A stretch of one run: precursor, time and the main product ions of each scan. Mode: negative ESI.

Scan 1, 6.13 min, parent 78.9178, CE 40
[
#1 78.9177 / 100
#2 78.9580 / 3
]

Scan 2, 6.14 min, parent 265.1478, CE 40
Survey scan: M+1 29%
[
#1 78.9579 / 3
#2 92.9270 / 27
#3 96.9589 / 81
#4 96.9805 / 2
#5 136.8920 / 2
#6 150.8854 / 4
#7 265.1479 / 100
]

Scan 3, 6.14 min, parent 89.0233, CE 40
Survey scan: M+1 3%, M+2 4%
[
#1 71.0124 / 3
#2 87.0077 / 2
#3 89.0233 / 100
]

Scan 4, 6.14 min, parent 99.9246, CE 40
[
#1 64.6451 / 2
#2 90.2024 / 2
#3 99.9247 / 100
]

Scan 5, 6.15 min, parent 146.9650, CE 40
[
#1 61.9872 / 100
#2 120.9534 / 3
]

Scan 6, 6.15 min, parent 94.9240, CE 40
[
#1 60.8462 / 1
#2 78.9576 / 9
#3 80.1359 / 1
#4 80.3485 / 1
#5 94.9239 / 100
]

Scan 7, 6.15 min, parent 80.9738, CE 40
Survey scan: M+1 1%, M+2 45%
[
#1 80.9157 / 100
]

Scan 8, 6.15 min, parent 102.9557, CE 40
[
#1 67.2706 / 100
]

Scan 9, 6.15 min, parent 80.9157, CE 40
[
#1 80.9157 / 100
]

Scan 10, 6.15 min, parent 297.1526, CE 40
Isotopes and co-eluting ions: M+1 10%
[
#1 61.9872 / 2
#2 72.0286 / 1
#3 92.9266 / 3
#4 119.9455 / 2
#5 121.9431 / 2
#6 170.0022 / 1
#7 183.0112 / 41
#8 184.0169 / 6
#9 193.1463 / 1
#10 197.0285 / 3
#11 198.0355 / 1
#12 217.9475 / 1
#13 251.2408 / 2
#14 297.1546 / 100
]

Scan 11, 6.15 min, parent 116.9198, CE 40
[
#1 99.9247 / 100
#2 100.9249 / 26
#3 101.9235 / 4
]

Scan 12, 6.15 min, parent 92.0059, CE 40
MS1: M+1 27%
[
#1 51.9644 / 96
#2 60.3518 / 97
#3 78.9641 / 100
]

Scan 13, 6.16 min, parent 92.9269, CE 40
[
#1 92.9269 / 100
]

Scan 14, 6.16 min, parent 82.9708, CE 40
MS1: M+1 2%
[
#1 66.9610 / 100
]

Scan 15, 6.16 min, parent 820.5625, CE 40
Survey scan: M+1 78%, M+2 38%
[
#1 61.9872 / 46
#2 78.9579 / 8
#3 224.0686 / 3
#4 281.2483 / 100
#5 282.2524 / 13
#6 770.5703 / 44
#7 771.5698 / 17
]

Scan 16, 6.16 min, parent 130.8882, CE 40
[
#1 50.0003 / 5
#2 61.9872 / 26
#3 100.9332 / 18
#4 115.9196 / 100
#5 130.8882 / 97
]

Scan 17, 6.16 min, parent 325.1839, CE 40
[
#1 92.9270 / 32
#2 155.9893 / 8
#3 170.0031 / 5
#4 183.0114 / 100
#5 184.0172 / 12
#6 199.0088 / 6
#7 217.2225 / 6
#8 261.1867 / 19
#9 265.1531 / 5
#10 303.0736 / 6
]

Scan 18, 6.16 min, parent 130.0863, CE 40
[
#1 61.9872 / 100
#2 85.0652 / 10
#3 99.9252 / 18
#4 113.9254 / 17
#5 130.0865 / 78
]

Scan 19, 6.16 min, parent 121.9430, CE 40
[
#1 61.9872 / 100
#2 121.9430 / 4
]

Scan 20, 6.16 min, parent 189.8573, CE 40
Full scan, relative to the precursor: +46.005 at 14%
[
#1 61.9872 / 21
#2 143.8644 / 100
#3 145.8620 / 15
#4 161.8749 / 11
#5 189.8573 / 11
]

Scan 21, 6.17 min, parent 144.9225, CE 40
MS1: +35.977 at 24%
[
#1 61.9872 / 100
]

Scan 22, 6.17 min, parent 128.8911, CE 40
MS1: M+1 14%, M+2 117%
[
#1 61.9872 / 69
#2 98.7742 / 7
#3 128.8921 / 100
]

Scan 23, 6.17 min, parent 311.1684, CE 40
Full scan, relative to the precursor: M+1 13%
[
#1 61.9874 / 8
#2 92.9269 / 6
#3 94.9232 / 5
#4 119.9459 / 10
#5 183.0112 / 47
#6 184.0174 / 7
#7 197.0283 / 10
#8 198.0356 / 3
#9 216.8979 / 3
#10 247.1676 / 3
#11 303.0732 / 5
#12 311.1715 / 100
]

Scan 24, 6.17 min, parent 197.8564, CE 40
[
#1 160.8413 / 30
#2 162.8383 / 100
#3 164.8353 / 19
]

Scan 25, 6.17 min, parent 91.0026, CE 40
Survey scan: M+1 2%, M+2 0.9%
[
#1 73.1003 / 100
]

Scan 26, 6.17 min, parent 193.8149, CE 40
[
#1 158.8458 / 10
#2 160.8413 / 100
#3 193.8151 / 4
]

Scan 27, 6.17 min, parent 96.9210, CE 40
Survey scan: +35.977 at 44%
[
#1 74.0021 / 6
#2 78.9578 / 51
#3 96.9210 / 100
]

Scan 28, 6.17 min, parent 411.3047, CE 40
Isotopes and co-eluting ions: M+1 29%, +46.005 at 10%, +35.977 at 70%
[
#1 124.1466 / 1
#2 228.1083 / 1
#3 252.2054 / 1
#4 290.2190 / 1
#5 291.2198 / 1
#6 303.0520 / 2
#7 303.1305 / 3
#8 346.2794 / 1
#9 347.2868 / 3
#10 348.2903 / 2
#11 353.1788 / 3
#12 355.1936 / 1
#13 395.6570 / 1
#14 411.3053 / 100
]

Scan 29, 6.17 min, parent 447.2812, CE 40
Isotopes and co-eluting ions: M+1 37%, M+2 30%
[
#1 94.9237 / 41
#2 216.1785 / 55
#3 247.7429 / 37
#4 303.0869 / 58
#5 411.3084 / 100
#6 447.2848 / 97
]

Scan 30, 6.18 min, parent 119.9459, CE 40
[
#1 61.9872 / 100
]

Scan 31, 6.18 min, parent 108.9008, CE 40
[
#1 62.2307 / 30
#2 80.1384 / 31
#3 108.9009 / 100
]

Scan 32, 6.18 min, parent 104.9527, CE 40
[
#1 73.5418 / 92
#2 84.1696 / 100
]

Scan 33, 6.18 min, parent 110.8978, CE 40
[
#1 68.9948 / 100
#2 110.8978 / 92
]

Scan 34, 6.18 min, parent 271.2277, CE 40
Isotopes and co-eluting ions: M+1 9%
[
#1 92.9269 / 24
#2 94.0363 / 4
#3 94.9239 / 74
#4 96.9214 / 20
#5 152.8827 / 14
#6 154.8804 / 10
#7 212.8378 / 6
#8 225.2219 / 43
#9 271.2282 / 100
]

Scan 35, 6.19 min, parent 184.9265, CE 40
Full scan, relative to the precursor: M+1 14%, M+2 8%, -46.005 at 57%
[
#1 61.9873 / 100
#2 125.0961 / 7
#3 139.8718 / 11
#4 184.9267 / 61
]

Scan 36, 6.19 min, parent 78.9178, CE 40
[
#1 78.9177 / 100
#2 78.9385 / 1
#3 78.9581 / 2
]

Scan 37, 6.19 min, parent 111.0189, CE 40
[
#1 54.1916 / 21
#2 68.9945 / 71
#3 111.0191 / 100
]

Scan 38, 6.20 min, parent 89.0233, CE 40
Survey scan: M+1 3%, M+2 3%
[
#1 71.0127 / 2
#2 87.0077 / 2
#3 89.0233 / 100
]

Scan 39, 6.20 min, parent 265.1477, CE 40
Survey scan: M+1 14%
[
#1 78.9572 / 3
#2 92.9271 / 34
#3 96.9589 / 89
#4 136.8909 / 3
#5 150.8845 / 7
#6 216.8095 / 3
#7 265.1484 / 100
]

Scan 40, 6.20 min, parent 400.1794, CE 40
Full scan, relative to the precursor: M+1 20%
[
#1 61.9871 / 15
#2 92.9266 / 8
#3 94.9241 / 7
#4 170.0028 / 10
#5 183.0116 / 100
#6 184.0170 / 12
#7 197.0270 / 19
#8 198.0346 / 10
#9 239.0742 / 8
#10 283.1002 / 10
#11 297.1176 / 11
#12 311.1284 / 10
#13 325.1472 / 8
#14 339.1629 / 6
]

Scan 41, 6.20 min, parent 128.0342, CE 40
[
#1 61.9872 / 61
#2 124.0158 / 13
#3 128.0343 / 100
]

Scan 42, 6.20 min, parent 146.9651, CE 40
[
#1 61.9873 / 100
]

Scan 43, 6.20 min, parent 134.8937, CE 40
[
#1 61.9872 / 1
#2 99.9246 / 4
#3 134.8937 / 100
]

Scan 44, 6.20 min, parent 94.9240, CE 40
[
#1 61.0941 / 1
#2 78.9583 / 8
#3 81.0710 / 1
#4 94.9240 / 100
]

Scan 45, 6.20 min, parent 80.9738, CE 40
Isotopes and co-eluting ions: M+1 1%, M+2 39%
[
#1 80.9157 / 100
#2 80.9379 / 1
]

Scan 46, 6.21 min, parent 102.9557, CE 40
[
#1 66.5164 / 100
]

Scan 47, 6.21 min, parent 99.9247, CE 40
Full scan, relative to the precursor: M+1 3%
[
#1 75.4235 / 2
#2 99.9247 / 100
]

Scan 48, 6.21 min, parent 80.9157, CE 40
[
#1 80.9157 / 100
#2 80.9378 / 1
]

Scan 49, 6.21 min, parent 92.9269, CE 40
[
#1 91.4604 / 1
#2 92.9269 / 100
]

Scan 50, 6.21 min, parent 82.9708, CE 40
[
#1 50.9338 / 92
#2 50.9673 / 95
#3 53.0002 / 88
#4 53.0060 / 100
#5 54.0285 / 93
#6 57.0270 / 92
#7 71.0351 / 86
#8 71.1053 / 86
#9 76.0878 / 91
]

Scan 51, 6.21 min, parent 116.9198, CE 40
[
#1 99.9246 / 100
#2 100.9246 / 25
#3 101.9232 / 6
]

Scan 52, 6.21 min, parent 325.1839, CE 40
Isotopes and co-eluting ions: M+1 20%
[
#1 79.9571 / 2
#2 92.9270 / 7
#3 94.9236 / 2
#4 119.9458 / 1
#5 126.1623 / 2
#6 170.0039 / 3
#7 183.0117 / 38
#8 184.0175 / 7
#9 197.0280 / 11
#10 198.0343 / 4
#11 199.0056 / 13
#12 297.3033 / 1
#13 303.0843 / 3
#14 325.1860 / 100
]

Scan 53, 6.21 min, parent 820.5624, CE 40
[
#1 61.9873 / 59
#2 78.9580 / 8
#3 281.2484 / 100
#4 282.2507 / 15
#5 303.0744 / 8
#6 770.5698 / 40
#7 771.5779 / 15
]

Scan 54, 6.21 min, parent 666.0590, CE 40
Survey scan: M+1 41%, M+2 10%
[
#1 61.9866 / 4
#2 74.0036 / 4
#3 99.9245 / 5
#4 184.0389 / 21
#5 214.0302 / 7
#6 303.0895 / 9
#7 316.9652 / 3
#8 527.8380 / 3
#9 653.7228 / 3
#10 666.0596 / 100
]

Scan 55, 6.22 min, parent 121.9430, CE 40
[
#1 61.9872 / 100
#2 121.9432 / 5
]

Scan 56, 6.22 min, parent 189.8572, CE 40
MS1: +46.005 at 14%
[
#1 61.9873 / 22
#2 143.8643 / 100
#3 144.8650 / 3
#4 145.8622 / 16
#5 161.8749 / 10
#6 189.8582 / 12
]

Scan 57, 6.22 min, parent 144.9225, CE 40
[
#1 61.9873 / 100
]

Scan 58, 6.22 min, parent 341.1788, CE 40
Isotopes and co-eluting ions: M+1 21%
[
#1 79.9563 / 2
#2 92.9268 / 6
#3 183.0103 / 4
#4 184.0171 / 2
#5 184.9887 / 3
#6 185.9990 / 7
#7 199.0067 / 30
#8 200.0122 / 6
#9 303.0800 / 9
#10 341.1801 / 100
]

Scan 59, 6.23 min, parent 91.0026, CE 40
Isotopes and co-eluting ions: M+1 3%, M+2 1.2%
[
#1 54.9557 / 97
#2 56.5461 / 100
#3 60.3631 / 94
#4 80.1352 / 81
]

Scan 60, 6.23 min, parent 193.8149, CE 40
[
#1 158.8459 / 10
#2 160.8413 / 100
#3 193.8152 / 4
]

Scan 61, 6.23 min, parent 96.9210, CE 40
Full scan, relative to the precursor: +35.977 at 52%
[
#1 78.9579 / 46
#2 80.1330 / 8
#3 86.2378 / 7
#4 87.4897 / 6
#5 96.9208 / 100
]

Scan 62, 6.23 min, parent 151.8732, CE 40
[
#1 78.9575 / 5
#2 92.9269 / 32
#3 94.9239 / 72
#4 110.9252 / 4
#5 118.8989 / 8
#6 151.8733 / 100
]

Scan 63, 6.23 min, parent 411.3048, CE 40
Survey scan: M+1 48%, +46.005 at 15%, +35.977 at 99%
[
#1 81.0951 / 2
#2 119.9457 / 2
#3 185.8308 / 2
#4 212.7594 / 6
#5 291.2230 / 2
#6 303.1012 / 7
#7 311.1675 / 4
#8 347.1336 / 2
#9 347.2888 / 4
#10 353.1881 / 3
#11 411.3073 / 100
]

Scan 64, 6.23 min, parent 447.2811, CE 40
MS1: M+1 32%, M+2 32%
[
#1 92.9264 / 41
#2 194.0515 / 36
#3 250.2732 / 34
#4 411.3062 / 100
#5 447.2853 / 82
]

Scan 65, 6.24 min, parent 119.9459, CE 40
[
#1 61.9872 / 100
#2 119.9453 / 3
]

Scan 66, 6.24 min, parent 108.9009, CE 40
[
#1 80.1430 / 37
#2 108.9003 / 100
]

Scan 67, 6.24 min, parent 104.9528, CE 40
[
#1 55.2783 / 100
]

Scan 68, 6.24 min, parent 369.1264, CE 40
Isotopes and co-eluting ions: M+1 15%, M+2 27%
[
#1 183.0112 / 27
#2 184.0175 / 7
#3 311.1683 / 100
#4 312.1707 / 18
]

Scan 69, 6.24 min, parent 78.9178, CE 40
[
#1 78.9178 / 100
#2 78.9577 / 2
]

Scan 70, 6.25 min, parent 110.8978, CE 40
[
#1 68.9942 / 100
#2 96.0408 / 27
#3 104.9060 / 21
#4 110.8978 / 61
]

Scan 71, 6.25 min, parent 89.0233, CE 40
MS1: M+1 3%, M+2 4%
[
#1 57.3019 / 1
#2 71.0129 / 3
#3 87.0075 / 3
#4 89.0233 / 100
]

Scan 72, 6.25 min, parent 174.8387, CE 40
[
#1 61.9872 / 3
#2 116.9275 / 22
#3 174.8386 / 100
]

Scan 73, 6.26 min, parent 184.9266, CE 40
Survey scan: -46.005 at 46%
[
#1 61.9872 / 100
#2 125.0963 / 11
#3 139.8717 / 21
#4 141.8678 / 6
#5 148.8648 / 7
#6 184.9266 / 57
]

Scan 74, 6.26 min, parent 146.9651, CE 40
[
#1 61.9872 / 100
]

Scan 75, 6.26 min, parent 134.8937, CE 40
[
#1 61.9872 / 1
#2 99.9247 / 5
#3 134.8938 / 100
]

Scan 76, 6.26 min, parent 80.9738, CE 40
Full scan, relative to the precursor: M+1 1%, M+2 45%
[
#1 80.9157 / 100
]

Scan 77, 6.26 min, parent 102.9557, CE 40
[
#1 61.9872 / 100
#2 74.9609 / 66
]

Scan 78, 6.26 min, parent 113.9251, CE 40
[
#1 97.9300 / 12
#2 99.9247 / 100
#3 113.9250 / 31
]

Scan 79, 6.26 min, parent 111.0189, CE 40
[
#1 54.0148 / 18
#2 68.9947 / 75
#3 111.0195 / 100
]

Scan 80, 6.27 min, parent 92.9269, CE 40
[
#1 80.1305 / 1
#2 92.9269 / 100
]

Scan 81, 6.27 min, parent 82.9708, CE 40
[
#1 59.5311 / 100
#2 63.7059 / 76
#3 65.4321 / 92
#4 65.7589 / 82
]

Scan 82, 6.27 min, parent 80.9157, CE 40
[
#1 80.9157 / 100
#2 80.9377 / 1
]

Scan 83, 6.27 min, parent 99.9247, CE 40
[
#1 64.5015 / 1
#2 79.6140 / 1
#3 99.9247 / 100
]

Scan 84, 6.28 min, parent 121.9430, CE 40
[
#1 61.9872 / 100
#2 121.9420 / 4
]

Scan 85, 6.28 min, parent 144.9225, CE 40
[
#1 61.9873 / 100
]

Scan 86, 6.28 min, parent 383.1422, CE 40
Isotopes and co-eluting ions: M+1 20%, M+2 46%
[
#1 183.0113 / 29
#2 184.0165 / 4
#3 325.1839 / 100
#4 326.1866 / 17
#5 383.1402 / 13
]

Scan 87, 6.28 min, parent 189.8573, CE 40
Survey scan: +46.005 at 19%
[
#1 61.9871 / 19
#2 143.8389 / 5
#3 143.8646 / 100
#4 145.8623 / 14
#5 161.8755 / 12
#6 189.8568 / 15
]

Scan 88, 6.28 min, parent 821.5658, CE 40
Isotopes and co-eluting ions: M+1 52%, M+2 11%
[
#1 61.9873 / 100
#2 78.9580 / 5
#3 92.9269 / 6
#4 168.0422 / 3
#5 281.2494 / 50
#6 282.2514 / 16
#7 420.4836 / 3
#8 770.5701 / 11
#9 771.5718 / 19
]

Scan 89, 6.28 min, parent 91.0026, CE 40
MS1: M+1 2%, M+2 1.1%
[
#1 53.3554 / 96
#2 78.3246 / 100
#3 88.6932 / 88
]

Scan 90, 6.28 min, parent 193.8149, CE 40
[
#1 158.8458 / 10
#2 160.8413 / 100
#3 193.8150 / 4
]

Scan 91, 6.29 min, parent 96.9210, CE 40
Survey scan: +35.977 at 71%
[
#1 78.9575 / 46
#2 88.5732 / 7
#3 96.9212 / 100
]

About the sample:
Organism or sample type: Homo sapiens
Mass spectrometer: Thermo Q Exactive HF-X Orbitrap
Preparation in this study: Cells quenched in liquid nitrogen, ground and extracted with methanol:water 4:1 with internal standards, ultrasonicated, centrifuged; reversed-phase UPLC (HSS T3) with Q Exactive HF-X, positive and negative ion modes.
Strain: SNU-668 Erastin-resistant
Genotype: ESRP1 knockdown (shRNA)
Material: gastric cancer cells
Method: negative ion mode
Run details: treatment: Knockout
Data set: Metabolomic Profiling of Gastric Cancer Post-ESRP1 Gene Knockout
